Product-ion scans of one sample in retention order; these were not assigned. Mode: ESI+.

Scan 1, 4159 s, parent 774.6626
	580.7281/999
	756.8660/201
	441.3041/199
	755.9016/115
	757.6561/58
	725.6016/31
	184.0247/30
	589.7865/28
	581.5807/24
	633.7458/22
	201.1450/21

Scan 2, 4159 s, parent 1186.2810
	580.6364/999
	607.6558/991
	606.6526/944
	581.6414/775
	600.4987/110
	748.8802/72
	376.9674/67
	550.1992/62
	879.0222/62
	456.5139/62
	955.0978/59
	187.0526/55
	118.8633/55
	170.9291/54

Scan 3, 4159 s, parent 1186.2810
	607.7562/999
	606.7825/939
	581.7517/765
	580.7586/646
	608.5745/48
	582.7127/43
	600.6793/33
	605.7257/31
	599.6368/23

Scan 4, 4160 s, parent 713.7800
	582.6440/999
	581.6403/428
	132.1379/192
	133.1412/66
	580.6367/59

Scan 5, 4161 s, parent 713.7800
	582.7351/999
	581.7789/883
	580.8168/153
	695.8345/34

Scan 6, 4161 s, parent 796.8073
	684.5538/999
	740.6155/659
	683.5505/187
	184.0729/101
	131.0698/80
	628.4916/75
	739.6109/51
	113.0592/51
	627.4896/40
	95.0854/21

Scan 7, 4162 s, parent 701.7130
	683.8136/999
	583.7596/254
	582.7343/126
	682.8303/110
	584.7792/95
	665.7570/95
	643.7970/92
	365.3465/88
	645.7449/85
	323.3492/71
	491.5175/70
	435.4676/68
	407.4232/62
	449.4961/61
	575.7025/61
	641.7288/60
	351.3607/58
	617.7753/58

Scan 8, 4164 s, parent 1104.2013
	580.6374/999
	524.5750/836
	552.6059/444
	296.3293/23

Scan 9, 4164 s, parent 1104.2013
	580.7485/999
	524.6650/788
	552.7123/398
	581.6331/21
	525.6442/20

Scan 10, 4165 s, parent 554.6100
	535.8588/999
	536.8224/96

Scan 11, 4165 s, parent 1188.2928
	609.7445/999
	608.7803/960
	581.7513/712
	580.7395/694
	582.7759/64
	607.8071/63
	610.4497/53

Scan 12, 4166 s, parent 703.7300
	685.8438/999
	631.7866/321
	684.8745/267
	671.8347/236
	393.4500/205
	364.3382/196
	184.1054/184
	365.3322/181
	667.8338/169
	647.7307/126
	686.8423/100
	321.3859/94
	340.3797/60
	339.3622/58
	645.8449/55
	309.3738/54
	661.8436/46
	643.7795/35

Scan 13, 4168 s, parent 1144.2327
	580.6343/999
	564.7605/945
	578.8624/548
	583.6160/511
	592.8276/451
	878.7314/439
	568.6266/421
	540.6300/349
	811.1290/341
	566.7628/315
	565.5235/291
	1065.7853/288
	552.6938/264
	1126.1316/261
	541.5591/229
	295.3077/220
	891.5518/207
	557.0328/203

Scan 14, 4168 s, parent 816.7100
	580.7740/999
	547.5839/602
	631.7109/201
	798.9915/142
	799.8733/85
	184.0947/70
	581.4436/52
	543.6650/30
	545.6306/30
	797.9700/26
	573.6141/25
	548.5500/23
	771.0258/22
	760.8398/22

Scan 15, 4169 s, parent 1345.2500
	580.7313/999
	1327.4432/247
	742.8419/196
	765.9131/192
	1285.5433/136
	765.0528/120
	1313.4908/95
	784.7190/93
	580.0492/85
	758.7343/84
	603.6442/84
	952.4388/80
	740.7225/71
	715.5758/60
	733.5071/59
	643.7548/58
	1233.3131/57
	1310.2445/56

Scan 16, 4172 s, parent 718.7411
	701.8521/999
	577.6215/318
	700.8986/297
	662.8326/87
	683.8414/76
	699.9237/58
	661.8169/38
	686.9176/34
	184.1834/33
	660.8638/25
	682.8242/23
	575.8167/21

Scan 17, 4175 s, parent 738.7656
	720.8464/999
	607.7571/538
	703.6289/280
	721.8092/228
	680.8557/173
	580.7886/149
	606.8254/129
	695.5660/128
	682.6707/124
	673.9401/118
	678.8152/99
	467.5374/78
	685.8516/77
	668.0045/76
	683.7811/64
	687.8024/63
	577.6692/61
	675.8643/59

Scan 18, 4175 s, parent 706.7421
	671.8513/999
	688.8644/480
	689.8260/367
	653.8130/124
	671.0839/109
	687.8927/104
	184.0949/93
	622.8159/85
	243.1754/54
	672.8346/49
	324.3938/47
	436.4893/36
	673.8727/35
	632.8313/35
	351.4215/34
	633.9397/31
	364.4254/31
	660.9232/29

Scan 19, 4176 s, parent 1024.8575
	561.6067/999
	464.4515/764
	686.7382/383
	714.7017/177
	784.7703/164
	1007.0769/132
	366.4312/97
	543.6340/63
	279.3246/60
	562.3480/49
	606.6956/39
	589.6770/32
	436.3660/21
	1006.1394/21
	712.8250/21
	376.3488/20

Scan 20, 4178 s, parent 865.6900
	197.0755/999
	847.9736/765
	833.8274/624
	809.9009/471
	198.0718/397
	834.8510/381
	783.7771/315
	669.7322/290
	806.9169/230
	681.8591/210
	755.7424/209
	715.6764/209
	847.3354/202
	613.7458/200
	668.7435/197
	646.6913/176
	769.8276/154
	782.8281/142

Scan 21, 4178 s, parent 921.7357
	904.9275/999
	600.6272/427
	580.7616/382
	904.0009/312
	602.6796/289
	599.6625/285
	552.7657/206
	601.7355/190
	576.7170/160
	626.6307/154
	886.9178/140
	598.6785/116
	623.6759/112
	624.6871/109
	575.6362/105
	903.0508/98
	625.7551/90
	622.6202/89

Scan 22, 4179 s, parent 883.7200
	866.0031/999
	866.8823/859
	864.9810/194
	574.6223/187
	823.8700/177
	562.6305/138
	564.7671/130
	825.9641/124
	588.6936/119
	612.6082/116
	848.8948/115
	827.9774/108
	561.6619/101
	838.0869/99
	573.7524/97
	848.0559/92
	584.7427/84
	586.6506/75

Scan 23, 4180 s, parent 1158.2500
	578.7279/999
	580.7478/886
	606.7263/204
	552.6995/162
	554.6100/54
	579.6302/35
	1140.4095/22

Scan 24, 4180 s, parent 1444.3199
	867.3524/999
	1426.5356/744
	865.1533/717
	785.8924/701
	841.7377/643
	868.4429/626
	823.8547/535
	769.0167/512
	1356.4431/469
	893.6052/438
	840.8402/434
	1326.5861/433
	1384.4291/430
	863.6078/404
	1412.4869/394
	858.7053/391
	1118.0682/390
	721.7814/389

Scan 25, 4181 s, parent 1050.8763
	587.6327/999
	464.4172/566
	712.7245/276
	740.7054/143
	784.7253/137
	1033.0596/97
	366.4254/68
	569.6294/58
	305.3226/36
	588.3623/30
	686.7896/23
	632.8345/21

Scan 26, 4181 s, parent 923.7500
	906.0138/999
	865.9071/623
	907.0048/482
	581.7559/392
	905.0844/314
	553.7821/262
	580.7806/233
	863.9581/194
	600.6190/163
	864.9724/158
	552.6998/148
	602.6993/148
	601.7383/147
	626.8000/132
	599.6580/113
	868.0302/109
	888.9563/88
	888.1150/87

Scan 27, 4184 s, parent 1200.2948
	620.7473/999
	580.7909/516
	613.6115/390
	596.6459/185
	594.6691/159
	1182.2639/151
	641.6619/127
	597.5817/98
	639.6833/93
	1140.1030/90
	596.0079/87
	625.6477/75
	624.5801/73
	653.6583/72
	622.8635/57
	615.6218/57
	621.9526/53
	603.7881/53

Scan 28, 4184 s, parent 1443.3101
	1425.2197/999
	867.0267/733
	883.9349/536
	1383.4993/500
	1426.2289/426
	863.1985/391
	909.8739/370
	704.8819/368
	1283.3292/355
	882.7252/330
	840.7552/327
	836.2894/301
	856.8092/292
	1345.3191/291
	853.6895/290
	700.8271/272
	1353.9850/262
	516.4475/258

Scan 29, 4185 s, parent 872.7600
	855.9071/999
	576.6328/367
	577.6142/339
	575.6342/268
	855.1614/267
	601.6321/209
	600.6323/166
	574.6301/161
	573.5870/147
	549.5779/131
	548.5980/125
	837.9004/124
	816.8621/106
	603.6676/101
	599.6378/71
	602.6306/67
	687.7283/66
	572.6334/64

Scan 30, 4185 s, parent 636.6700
	618.8170/999
	314.3405/808
	370.3994/329
	300.3427/287
	619.6959/221
	520.6975/157
	575.7178/141
	606.6884/141
	617.9086/117
	608.8401/117
	282.3318/97
	310.3844/79
	590.8427/70
	576.8295/44
	601.8383/41
	272.3095/32
	543.7900/32

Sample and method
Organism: Homo sapiens
MS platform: LTQ Orbitrap Velos
Study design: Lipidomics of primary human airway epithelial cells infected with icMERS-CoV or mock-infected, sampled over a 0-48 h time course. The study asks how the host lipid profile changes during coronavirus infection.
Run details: treatment: mock infection; method: lipidomics LC-MS/MS positive mode, HSS T3 column, LTQ Orbitrap Velos; material: primary human airway epithelial cells; time: 0 h
Title: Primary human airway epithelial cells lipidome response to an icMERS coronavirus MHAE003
